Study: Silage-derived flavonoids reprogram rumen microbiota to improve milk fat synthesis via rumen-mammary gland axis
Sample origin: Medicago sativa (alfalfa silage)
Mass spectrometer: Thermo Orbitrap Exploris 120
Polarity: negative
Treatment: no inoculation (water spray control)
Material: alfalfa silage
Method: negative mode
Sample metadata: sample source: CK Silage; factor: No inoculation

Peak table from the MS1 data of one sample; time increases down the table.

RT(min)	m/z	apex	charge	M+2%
2.58	361.1025	1.3e6	-	-
2.59	473.1292	1.4e6	1	-
2.60	492.1973	3.1e6	1	-
2.60	211.0602	1.6e6	-	-
2.60	197.1286	1.2e6	-	-
2.60	172.0867	9.9e5	-	-
2.61	297.1331	4.1e6	-	-
2.61	414.2230	1.5e6	-	-
2.61	271.0379	1.2e6	-	-
2.61	277.1546	6.9e6	1	-
2.61	287.1488	5.8e6	1	-
2.61	251.0552	3.0e6	-	-
2.61	228.0867	2.7e6	1	-
2.61	478.1815	2.1e6	1	-
2.61	316.1654	1.7e6	1	-
2.61	267.0864	1.1e6	-	-
2.61	267.0499	1.0e6	-	-
2.62	695.2543	5.4e6	1	-
2.62	304.1751	1.9e6	-	-
2.62	472.2282	1.4e6	-	-
2.62	247.1540	1.3e6	-	-
2.62	159.0655	8.1e6	1	-
2.62	349.1419	5.2e6	1	-
2.62	195.0654	4.2e6	1	-
2.62	566.1468	2.9e6	2	-
2.62	209.0810	1.7e6	-	-
2.62	172.0874	1.4e6	-	-
2.62	313.1392	1.3e6	-	-
2.62	349.1277	1.3e6	-	-
2.62	577.1177	1.1e6	-	-
2.63	371.0968	5.2e6	1	-
2.63	244.0274	3.3e6	-	-
2.63	496.1809	3.2e6	1	18
2.63	323.0759	3.0e6	1	-
2.63	359.0524	2.7e6	1	31
2.63	517.2848	2.0e6	1	-
2.63	574.1546	2.0e6	1	-
2.63	345.2015	1.9e6	-	-
2.63	386.0711	1.7e6	1	-
2.63	413.1073	1.7e6	-	-
2.63	455.1541	1.6e6	-	-
2.63	560.1394	1.5e6	-	-
2.63	91.0548	9.5e5	-	-
2.64	163.0393	3.1e6	1	-
2.64	165.0742	2.3e6	-	-
2.64	561.1440	2.1e6	-	-
2.64	152.0108	1.7e6	-	-
2.64	307.0922	1.3e6	-	-
2.64	335.2062	1.0e6	-	-
2.64	358.1754	8.4e6	1	-
2.64	85.0655	1.6e6	-	-
2.64	428.0971	1.6e6	1	-
2.64	412.2323	1.2e6	-	-
2.65	317.1340	4.4e6	1	-
2.65	225.0758	3.0e6	-	-
2.65	308.0762	1.6e6	-	-
2.66	325.0916	6.2e6	1	-
2.66	179.0552	2.3e6	-	-
2.66	260.1128	2.3e6	-	-
2.66	211.0966	2.2e6	-	-
2.66	203.0916	2.2e6	-	-
2.66	365.0531	6.1e6	1	-
2.66	182.0212	2.0e6	-	-
2.66	303.1436	1.8e6	-	-
2.66	405.2228	1.6e6	-	-
2.66	406.1636	1.5e6	-	-
2.66	411.1060	1.4e6	-	-
2.66	508.2165	1.3e6	-	-
2.67	229.0971	3.1e6	-	-
2.67	145.0863	2.5e6	-	-
2.67	578.1494	2.3e6	1	-
2.67	687.2854	2.2e6	1	-
2.67	565.1542	1.8e6	-	-
2.67	503.1383	1.8e6	1	-
2.67	561.3117	1.6e6	-	-
2.67	612.1920	1.6e6	-	-
2.67	573.1805	1.1e6	-	-
2.68	651.3208	5.8e6	1	-
2.68	389.0628	4.8e6	1	29
2.68	435.1278	4.7e6	1	-
2.68	193.0497	2.9e6	-	-
2.68	303.1549	2.7e6	-	-
2.68	416.0816	2.7e6	1	-
2.68	313.1280	2.1e6	-	-
2.68	717.2955	2.0e6	1	-
2.68	375.1295	1.8e6	1	-
2.68	847.3205	1.7e6	1	-
2.68	485.1641	1.6e6	-	-
2.68	590.1494	1.6e6	1	-
2.68	617.2098	1.4e6	-	-
2.68	435.1497	1.4e6	-	-
2.68	626.2088	1.4e6	1	-
2.68	379.0684	1.3e6	-	-
2.68	205.0344	1.2e6	-	-
2.68	769.2011	1.2e6	2	-
2.68	238.0604	9.9e5	-	-
2.68	750.3526	8.3e6	1	10
2.68	609.2742	5.7e6	1	-
2.68	582.2383	5.6e6	1	-
2.68	722.3579	5.3e6	1	11
2.68	353.0862	4.4e6	1	-
2.68	351.1284	4.4e6	1	-
2.68	604.1650	2.9e6	1	-
2.68	807.3161	2.8e6	1	-
2.68	637.1778	2.5e6	1	-
2.68	556.2005	1.8e6	-	-
2.68	773.2848	1.7e6	1	-
2.68	775.3729	1.7e6	1	-
2.68	285.1443	1.6e6	-	-
2.68	584.1967	1.6e6	1	-
2.69	526.1916	2.4e6	1	-
2.69	465.1597	1.5e6	-	-
2.69	515.1905	1.2e6	-	-
2.69	331.1497	5.9e6	1	-
2.69	506.2009	2.8e6	1	-
2.69	283.1539	1.9e6	-	-
2.69	518.1779	1.4e6	-	-
2.69	391.1371	1.0e6	-	-
2.70	711.3059	2.6e6	1	-
2.70	397.1858	1.9e6	-	-
2.71	259.1287	6.1e6	1	-
2.71	467.1655	5.7e6	1	-
2.71	538.1447	3.8e6	1	-
2.71	486.2329	1.3e6	1	-
2.71	902.3624	1.0e6	-	-
2.71	487.1338	7.9e6	1	8
2.71	245.0114	5.1e6	-	-
2.71	375.1430	3.8e6	1	-
2.71	349.9957	3.0e6	-	-
2.71	375.2124	2.4e6	1	-
2.71	433.2175	2.3e6	-	-
2.71	453.1869	2.1e6	1	-
2.71	219.0653	1.8e6	-	-
2.71	189.0548	1.3e6	-	-
2.71	510.2077	1.2e6	-	-
2.71	673.2608	1.0e6	-	-
2.72	588.3004	2.0e6	1	-
2.72	383.0988	1.4e6	-	-
2.73	421.1618	7.8e6	1	25
2.73	369.0810	4.9e6	1	-
2.73	616.2952	4.2e6	1	-
2.73	622.2482	3.5e6	1	-
2.73	522.1232	3.4e6	1	-
2.73	273.1444	2.8e6	-	-
2.73	448.1808	2.7e6	1	-
2.73	475.2166	2.6e6	1	-
2.73	262.1284	1.7e6	-	-
2.73	269.0292	1.4e6	-	-
2.73	207.0792	1.3e6	-	-
2.73	208.0738	1.2e6	-	-
2.73	387.0923	1.1e6	-	-
2.73	548.2498	1.0e6	-	-
2.73	345.2015	6.6e6	1	10
2.73	300.1343	2.6e6	1	-
2.73	416.2638	2.6e6	1	-
2.73	333.1905	2.1e6	-	-
2.73	363.1066	1.4e6	-	-
2.73	423.1765	1.1e6	-	-
2.73	367.1834	1.0e6	-	-
2.74	199.0967	3.1e6	-	-
2.74	279.1356	2.9e6	-	-
2.74	671.2580	2.2e6	1	-
2.74	526.1813	1.9e6	-	-
2.74	403.2071	1.5e6	-	-
2.74	329.0684	1.2e6	-	-
2.74	511.1104	1.0e6	-	-
2.74	213.0759	8.2e6	1	-
2.74	461.2125	8.0e6	1	-
2.74	269.1018	4.9e6	1	-
2.74	222.0762	4.4e6	-	-
2.74	330.0273	3.0e6	1	-
2.74	168.1022	2.3e6	-	-
2.74	277.1545	2.1e6	-	-
2.74	361.1387	1.6e6	-	-
2.74	614.2065	1.4e6	1	-
2.74	252.0847	1.1e6	-	-
2.74	323.1238	1.1e6	-	-
2.74	293.0976	1.0e6	-	-
2.75	289.1643	3.5e6	-	-
2.76	223.0238	7.8e6	1	-
2.76	551.2480	3.8e6	1	-
2.76	249.0757	1.5e6	-	-
2.76	405.1294	1.1e6	-	-
2.76	278.1055	1.1e6	-	-
2.76	165.0189	1.1e6	-	-
2.76	409.2214	1.1e6	-	-
2.76	367.1017	1.0e6	-	-
2.76	338.1595	6.8e6	1	-
2.76	261.1331	3.6e6	1	-
2.76	365.1442	2.6e6	-	-
2.76	279.0523	1.8e6	-	-
2.76	597.2170	1.8e6	1	-
2.76	506.2134	1.7e6	1	-
2.76	547.1649	1.5e6	-	-
2.76	584.1603	1.5e6	-	-
2.76	435.1641	1.3e6	-	-
2.76	495.1849	1.1e6	-	-
2.76	360.1408	1.1e6	-	-
2.76	442.1607	1.1e6	-	-
2.76	375.1187	9.5e5	-	-
2.77	265.0706	3.9e6	1	-
2.77	173.0811	2.9e6	-	-
2.77	396.1644	2.5e6	1	-
2.77	407.1448	1.6e6	-	-
2.77	478.1526	1.5e6	1	-
2.77	269.0655	1.4e6	-	-
2.77	287.1599	1.4e6	-	-
2.77	468.1488	1.4e6	-	-
2.77	601.2269	1.1e6	-	-
2.77	305.0290	8.2e6	1	-
2.77	703.2582	1.2e6	-	-
2.77	447.2002	1.1e6	-	-
2.77	441.1648	1.0e6	-	-
2.77	273.0141	1.0e6	-	-
2.77	528.1972	1.0e6	-	-
2.77	492.1316	9.6e5	-	-
2.78	301.1181	7.5e6	1	-
2.78	396.0290	5.6e6	-	-
2.78	685.3051	2.4e6	1	-
2.78	488.1179	2.3e6	1	-
2.78	665.2443	1.8e6	1	-
2.78	247.0577	1.8e6	-	-
2.78	663.2107	1.6e6	1	-
2.78	717.2378	1.4e6	1	-
2.78	757.2888	1.2e6	-	-
2.78	739.2060	1.1e6	-	-
2.78	342.0893	1.0e6	-	-
2.79	247.1540	4.8e6	-	-
2.79	353.0989	4.6e6	1	-
2.79	339.1027	3.7e6	1	-
2.79	405.1901	3.4e6	1	-
2.79	203.0916	2.2e6	-	-
2.79	539.1644	1.6e6	1	-
2.79	301.1643	6.4e6	1	-
2.79	119.0497	6.1e6	1	-
2.79	473.1283	3.5e6	1	-
2.79	338.1709	2.0e6	1	-
2.79	257.1019	1.5e6	-	-
2.79	407.2061	1.0e6	-	-
2.80	195.1017	3.2e6	1	-
2.80	262.0707	2.8e6	-	-
2.80	339.1256	2.3e6	2	-
2.80	579.1334	1.8e6	1	-
2.80	72.9927	1.4e6	-	-
2.80	235.0600	1.3e6	-	-
2.80	917.3076	9.5e5	1	-
2.81	391.1744	8.0e6	1	-
2.81	341.0863	6.0e6	-	-
2.81	203.1278	5.0e6	1	-
2.81	553.1541	2.6e6	1	-
2.81	306.1367	2.4e6	-	-
2.81	259.1175	2.2e6	-	-
2.81	551.1750	1.9e6	1	-
2.81	280.0814	1.9e6	-	-
2.81	835.2634	1.8e6	1	-
2.81	801.1853	1.6e6	1	-
2.81	425.0837	1.6e6	-	-
2.81	397.0314	1.6e6	-	-
2.81	609.1448	1.1e6	1	-
2.81	357.1177	1.0e6	-	-
2.81	217.1071	4.7e6	-	-
2.81	311.0760	2.1e6	-	-
2.81	311.1126	2.0e6	-	-
2.81	378.1565	2.0e6	1	-
2.81	189.1123	1.5e6	-	-
2.81	193.9907	1.4e6	-	-
2.81	279.0077	1.4e6	-	-
2.81	296.1125	1.3e6	-	-
2.82	372.1429	1.7e6	1	-
2.82	605.2432	1.4e6	-	-
2.82	413.1075	2.6e6	1	-
2.82	227.0915	2.5e6	-	-
2.82	243.1590	1.5e6	-	-
2.82	285.1696	1.4e6	-	-
2.83	443.1180	5.9e6	1	-
2.83	317.0288	4.5e6	1	-
2.83	653.2057	4.3e6	1	-
2.83	273.0870	3.8e6	1	-
2.83	509.0916	3.7e6	2	-
2.83	585.0863	2.4e6	-	-
2.83	555.0761	1.9e6	-	-
2.83	225.1485	1.7e6	-	-
2.83	989.1806	1.1e6	1	-
2.83	515.1646	1.1e6	-	-
2.83	336.9646	1.1e6	-	-
2.83	609.1796	9.8e5	-	-
2.84	347.0392	8.0e6	1	-
2.84	115.0031	6.3e6	-	-
2.84	368.1697	5.8e6	1	-
2.84	263.1487	5.2e6	1	-
2.84	233.1020	4.1e6	1	-
2.84	151.0394	2.8e6	-	-
2.84	71.0135	2.1e6	-	-
2.84	184.0972	1.4e6	-	-
2.84	434.1948	1.3e6	-	-
2.84	279.1226	3.8e6	1	-
2.84	181.0498	2.9e6	-	-
2.84	393.1292	1.8e6	-	-
2.84	289.0009	1.7e6	-	-
2.84	543.1594	1.2e6	-	-
2.84	439.2070	1.2e6	-	-
2.85	171.0655	3.5e6	-	-
2.85	409.1963	3.3e6	-	-
2.85	685.1383	2.7e6	1	-
2.85	502.1332	2.7e6	1	-
2.85	697.2314	2.1e6	1	-
2.85	137.0601	1.8e6	-	-
2.85	623.2310	1.7e6	-	-
2.85	274.1284	1.4e6	-	-
2.85	377.1344	1.2e6	-	-
2.85	523.2375	1.2e6	-	-
2.85	165.0741	1.1e6	-	-
2.86	305.1128	7.4e6	1	-
2.86	387.1062	3.6e6	1	-
2.86	445.2057	2.8e6	-	-
2.86	551.2479	2.0e6	1	-
2.86	791.2370	1.4e6	1	-
2.86	317.1136	1.4e6	-	-
2.86	418.2060	1.2e6	-	-
2.86	452.1328	1.1e6	-	-
2.86	340.5804	9.7e5	-	-
2.86	105.0188	9.5e5	-	-
2.86	348.1469	5.3e6	1	-
2.86	251.0550	5.2e6	1	-
2.86	484.2530	2.2e6	-	-
2.86	588.3005	2.0e6	1	-
2.86	203.1052	1.9e6	-	-
2.86	461.1068	1.5e6	-	-
2.86	184.0759	1.4e6	-	-
2.86	333.1079	1.4e6	-	-
2.86	421.1629	1.2e6	-	-
2.86	224.0555	1.0e6	-	-
2.86	158.1179	9.9e5	-	-
2.86	359.1343	9.5e5	-	-
2.87	227.1278	7.2e6	1	-
2.87	467.2018	4.4e6	1	-
2.87	297.0967	3.8e6	1	-
2.87	436.0812	2.3e6	2	-
2.87	277.1281	1.8e6	-	-
2.87	507.1483	1.8e6	-	-
2.87	480.1858	1.7e6	-	-
2.87	302.0324	1.7e6	-	-
2.87	865.2737	1.6e6	-	-
2.87	529.1819	1.5e6	-	-
2.87	421.0428	1.4e6	-	-
2.87	417.1536	1.3e6	-	-
2.87	292.0817	1.3e6	-	-
2.87	121.0653	1.2e6	-	-
2.87	433.1119	1.1e6	-	-
2.87	451.1582	1.1e6	-	-
2.87	454.1703	1.1e6	-	-
2.87	390.1501	1.1e6	-	-
2.87	245.1382	5.8e6	1	-
2.87	209.0445	5.6e6	1	-
2.87	419.1328	3.4e6	1	-
2.87	737.1899	2.3e6	1	-
2.87	294.0969	2.1e6	-	-
2.87	389.1954	1.4e6	-	-
2.87	478.1811	1.4e6	-	-
2.87	579.2062	1.3e6	-	-
2.87	807.2318	1.1e6	-	-
2.88	186.1126	3.5e6	-	-
2.88	238.0840	1.5e6	-	-
2.88	541.2054	1.5e6	-	-
2.88	783.3836	1.1e6	-	-
2.89	314.1132	7.2e6	1	-
2.89	445.1117	4.8e6	1	-
2.89	421.1480	3.5e6	1	-
2.89	355.1016	3.3e6	1	71
2.89	521.1643	2.8e6	1	-
2.89	361.1272	2.3e6	-	-
2.89	340.0605	2.2e6	2	-
2.89	681.1279	1.7e6	-	-
2.89	561.2530	1.3e6	-	-
2.89	552.1283	1.0e6	2	-
2.89	229.1071	9.9e5	-	-
2.89	247.1539	4.6e6	-	-
2.89	215.1276	2.6e6	-	-
2.89	799.3789	2.6e6	1	-
2.89	639.1522	1.9e6	1	-
2.89	327.1220	1.9e6	-	-
2.89	411.1194	1.8e6	-	-
2.89	453.0449	1.6e6	-	-
2.89	214.1076	1.6e6	-	-
2.89	362.1195	1.2e6	-	-
2.89	763.2782	1.2e6	-	-
2.89	578.2586	1.2e6	-	-
2.89	265.1027	1.2e6	-	-
2.89	415.1597	1.0e6	-	-
2.89	326.0946	9.7e5	-	-
2.90	340.1383	3.7e6	-	-
2.90	317.1017	3.5e6	-	-
2.90	136.0525	2.9e6	-	-
2.90	627.2266	1.5e6	-	-
2.90	231.0421	1.4e6	-	-
2.90	413.1194	1.3e6	-	-
2.90	259.1093	1.1e6	-	-
2.90	571.2165	8.1e6	1	8
2.90	479.0812	6.5e6	2	-
2.90	561.1800	1.1e6	-	-
